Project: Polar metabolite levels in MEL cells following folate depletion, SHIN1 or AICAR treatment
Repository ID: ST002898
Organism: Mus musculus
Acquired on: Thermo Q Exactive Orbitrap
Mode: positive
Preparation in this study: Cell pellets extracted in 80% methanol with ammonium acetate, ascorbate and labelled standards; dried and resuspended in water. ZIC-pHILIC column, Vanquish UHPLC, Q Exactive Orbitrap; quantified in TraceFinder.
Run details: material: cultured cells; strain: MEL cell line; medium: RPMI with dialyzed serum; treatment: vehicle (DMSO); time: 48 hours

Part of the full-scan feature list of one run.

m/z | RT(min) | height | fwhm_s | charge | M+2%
124.087 | 3.04 | 2.2e5 | 7 | - | -
327.054 | 3.06 | 9.0e5 | 14 | - | -
238.083 | 3.06 | 6.2e5 | 23 | - | -
460.088 | 3.06 | 5.6e5 | 9 | 1 | -
231.062 | 3.06 | 4.9e5 | 26 | - | -
174.040 | 3.06 | 3.6e5 | 20 | - | -
239.176 | 3.06 | 3.2e5 | 17 | - | -
127.039 | 3.06 | 3.2e5 | 10 | - | -
295.114 | 3.07 | 1.0e6 | 17 | 1 | -
442.065 | 3.07 | 5.8e5 | 10 | - | -
180.077 | 3.08 | 1.8e6 | 11 | - | -
229.032 | 3.08 | 1.2e6 | 11 | - | -
509.131 | 3.08 | 1.1e6 | 7 | - | -
542.080 | 3.08 | 7.7e5 | 10 | - | -
454.136 | 3.08 | 7.6e5 | 9 | - | -
346.077 | 3.08 | 7.0e5 | 17 | - | -
311.109 | 3.08 | 6.8e5 | 10 | - | -
406.028 | 3.08 | 6.0e5 | 10 | 1 | -
229.046 | 3.08 | 5.6e5 | 21 | - | -
297.101 | 3.08 | 5.3e5 | 20 | 1 | -
116.071 | 3.08 | 5.0e5 | 23 | - | -
159.077 | 3.08 | 4.8e5 | 47 | - | -
135.085 | 3.08 | 4.8e5 | 13 | - | -
465.043 | 3.08 | 3.7e5 | 7 | - | -
128.107 | 3.08 | 3.7e5 | 26 | - | -
541.084 | 3.08 | 3.6e5 | 10 | - | -
226.181 | 3.08 | 3.5e5 | 34 | - | -
340.124 | 3.08 | 3.4e5 | 14 | - | -
324.129 | 3.08 | 3.4e5 | 13 | - | -
352.124 | 3.08 | 3.3e5 | 9 | - | -
372.040 | 3.08 | 3.3e5 | 10 | - | -
245.006 | 3.08 | 3.2e5 | 6 | - | -
554.153 | 3.08 | 3.1e5 | 7 | - | -
307.114 | 3.08 | 3.1e5 | 17 | - | -
459.035 | 3.08 | 2.8e5 | 9 | - | -
304.103 | 3.08 | 2.7e5 | 20 | - | -
362.109 | 3.08 | 2.7e5 | 27 | - | -
374.120 | 3.08 | 2.7e5 | 23 | - | -
161.056 | 3.08 | 2.3e5 | 6 | - | -
527.154 | 3.09 | 9.2e5 | 9 | - | -
